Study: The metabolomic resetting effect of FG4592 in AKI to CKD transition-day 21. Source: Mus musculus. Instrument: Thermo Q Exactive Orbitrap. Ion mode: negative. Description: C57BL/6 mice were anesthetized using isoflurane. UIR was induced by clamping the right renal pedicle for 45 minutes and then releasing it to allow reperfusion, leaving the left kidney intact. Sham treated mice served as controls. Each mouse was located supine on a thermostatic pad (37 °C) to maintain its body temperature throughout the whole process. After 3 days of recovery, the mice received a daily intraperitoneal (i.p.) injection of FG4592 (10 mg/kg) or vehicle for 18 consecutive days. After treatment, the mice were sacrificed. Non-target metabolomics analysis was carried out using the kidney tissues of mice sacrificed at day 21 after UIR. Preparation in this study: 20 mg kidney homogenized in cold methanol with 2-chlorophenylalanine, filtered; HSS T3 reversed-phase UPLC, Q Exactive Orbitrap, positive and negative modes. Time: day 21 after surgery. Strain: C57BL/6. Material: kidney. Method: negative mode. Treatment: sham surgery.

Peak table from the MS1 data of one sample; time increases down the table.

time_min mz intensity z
11.84 389.198 7.7e4 -
11.84 165.018 7.0e4 -
11.84 134.888 5.3e4 -
11.84 169.061 3.4e4 -
11.86 448.275 5.3e5 1
11.86 124.039 3.7e5 -
11.86 177.902 1.2e5 -
11.86 123.027 4.8e4 -
11.86 291.197 3.3e4 -
11.86 199.035 2.9e4 -
11.86 145.998 2.6e4 -
11.86 212.058 2.5e4 -
11.87 135.970 4.5e5 -
11.87 129.018 2.5e5 -
11.87 253.181 1.4e5 -
11.87 598.248 1.2e5 2
11.87 114.935 5.0e4 -
11.87 176.011 3.4e4 -
11.88 136.998 5.4e5 -
11.88 378.233 3.5e5 -
11.88 201.906 7.2e4 -
11.88 215.032 5.4e4 -
11.88 268.192 3.8e4 -
11.88 177.030 3.5e4 -
11.88 162.030 3.2e4 -
11.88 202.072 3.2e4 -
11.88 145.922 3.0e4 -
11.90 619.254 9.8e4 -
11.90 119.946 6.2e4 -
11.90 125.899 6.1e4 -
11.90 152.071 3.3e4 -
11.90 330.175 6.0e4 -
11.90 256.192 5.7e4 -
11.90 139.002 5.2e4 -
11.90 255.197 3.9e4 -
11.90 130.982 3.4e4 -
11.90 132.055 3.0e4 -
11.91 150.000 5.5e4 -
11.91 102.955 4.1e4 -
11.91 85.028 3.9e4 -
11.91 160.975 3.2e4 -
11.91 154.025 3.1e4 -
11.91 137.966 3.0e4 -
11.91 178.843 2.7e4 -
11.91 157.013 2.6e4 -
11.91 180.059 2.6e4 -
11.91 154.013 2.6e4 -
11.91 169.086 2.5e4 -
11.93 382.236 5.0e5 -
11.93 308.993 9.3e4 -
11.93 146.907 7.9e4 -
11.93 492.302 7.7e4 -
11.93 118.931 4.7e4 -
11.93 590.251 4.3e4 -
11.93 208.098 3.7e4 -
11.93 223.046 3.4e4 -
11.93 185.118 2.7e4 -
11.93 267.128 2.6e5 -
11.93 367.217 1.3e5 -
11.93 115.002 5.4e4 -
11.93 192.038 3.5e4 -
11.93 179.034 2.6e4 -
11.94 143.914 1.2e5 -
11.94 249.150 3.8e4 -
11.94 180.029 3.4e4 -
11.94 283.104 3.1e4 -
11.95 146.965 3.9e5 -
11.95 134.888 6.0e4 -
11.95 313.239 4.9e4 -
11.95 350.201 4.9e4 -
11.95 412.967 4.6e4 -
11.95 465.227 4.5e4 -
11.95 257.820 3.9e4 -
11.96 612.264 1.6e5 2
11.96 379.236 9.7e4 -
11.96 151.889 3.5e4 -
11.96 94.028 3.3e4 -
11.96 145.998 3.0e4 -
11.96 172.040 2.9e4 -
11.96 198.077 2.9e4 -
11.96 109.039 2.9e4 -
11.96 303.084 2.9e4 -
11.96 127.896 2.8e4 -
11.98 239.165 1.3e5 -
11.98 424.217 8.1e4 -
11.98 435.149 5.2e4 -
11.99 394.133 8.9e4 -
11.99 119.024 3.3e4 -
11.99 330.185 3.2e4 -
12.01 277.145 2.7e5 1
12.01 118.898 2.0e5 -
12.01 195.810 1.6e5 -
12.01 332.191 8.6e4 -
12.01 126.928 4.6e4 -
12.01 449.220 4.2e4 -
12.01 371.200 3.8e4 -
12.01 118.015 3.6e4 -
12.01 143.927 3.3e4 -
12.01 127.002 3.0e4 -
12.01 363.215 2.2e5 -
12.01 336.195 2.1e5 -
12.01 346.224 1.9e5 -
12.01 383.228 1.2e5 -
12.01 270.208 1.1e5 -
12.01 426.233 1.0e5 -
12.01 338.193 6.6e4 -
12.01 383.239 6.2e4 -
12.01 255.823 4.0e4 -
12.01 148.905 3.6e4 -
12.01 198.113 2.9e4 -
12.03 123.901 1.7e5 -
12.03 641.267 1.1e5 2
12.03 374.959 7.6e4 -
12.03 185.093 4.0e4 -
12.03 189.041 3.9e4 -
12.05 133.013 1.1e5 -
12.05 117.918 4.9e4 -
12.05 176.034 3.6e4 -
12.05 187.051 3.3e4 -
12.05 138.959 3.1e4 -
12.05 197.118 2.5e4 -
12.05 132.867 2.3e5 -
12.05 161.913 1.6e5 -
12.05 372.961 6.7e4 -
12.05 115.943 4.6e4 -
12.05 376.956 4.0e4 -
12.05 159.055 3.8e4 -
12.05 546.283 3.5e4 -
12.05 414.233 3.3e4 -
12.05 115.058 2.9e4 -
12.05 265.145 2.9e4 -
12.07 136.998 5.7e5 -
12.07 479.298 2.6e5 -
12.07 627.269 1.2e5 2
12.07 152.885 1.1e5 -
12.07 402.233 1.1e5 -
12.07 191.056 8.1e4 -
12.07 120.895 6.9e4 -
12.07 179.034 3.5e4 -
12.07 167.931 3.5e4 -
12.07 169.061 3.5e4 -
12.07 146.960 3.0e4 -
12.07 132.065 3.0e4 -
12.08 126.030 1.7e5 -
12.08 134.888 6.9e4 -
12.08 257.078 3.0e4 -
12.09 391.214 3.0e5 -
12.09 150.888 2.9e5 -
12.09 138.889 8.3e4 -
12.09 199.804 8.2e4 -
12.09 314.940 6.8e4 -
12.09 125.899 6.5e4 -
12.09 165.066 6.1e4 -
12.09 316.936 5.6e4 -
12.09 165.030 4.7e4 -
12.09 470.259 4.0e4 -
12.09 122.032 3.5e4 -
12.09 162.981 3.1e4 -
12.09 227.067 3.0e4 -
12.09 125.042 2.8e4 -
12.11 426.233 2.1e5 -
12.11 599.256 1.3e5 2
12.11 335.190 9.0e4 -
12.11 258.154 7.9e4 -
12.11 344.191 7.7e4 -
12.11 124.014 6.4e4 -
12.11 446.259 5.0e4 -
12.11 118.015 3.8e4 -
12.11 325.203 3.7e4 -
12.11 210.077 3.0e4 -
12.11 137.966 3.0e4 -
12.12 336.985 1.1e5 -
12.12 289.112 1.1e5 -
12.12 605.256 8.7e4 -
12.12 431.194 5.2e4 -
12.12 147.019 5.1e4 -
12.12 387.115 3.4e4 -
12.12 299.081 3.3e4 -
12.14 351.221 1.8e5 -
12.14 249.117 1.7e5 -
12.14 288.986 1.3e5 -
12.14 213.879 5.3e4 -
12.14 192.102 3.6e4 -
12.16 261.117 6.4e5 -
12.16 243.197 1.1e5 -
12.16 285.208 6.4e4 -
12.16 351.103 4.9e4 -
12.18 390.233 5.6e5 1
12.18 196.903 2.4e5 -
12.18 98.023 9.4e4 -
12.18 325.019 8.5e4 -
12.18 407.087 7.4e4 -
12.18 481.285 6.9e4 -
12.18 355.196 6.0e4 -
12.18 169.086 4.0e4 -
12.20 393.252 4.1e5 -
12.20 608.238 3.4e5 -
12.20 609.238 2.6e5 -
12.20 517.083 2.0e5 -
12.20 450.291 2.0e5 1
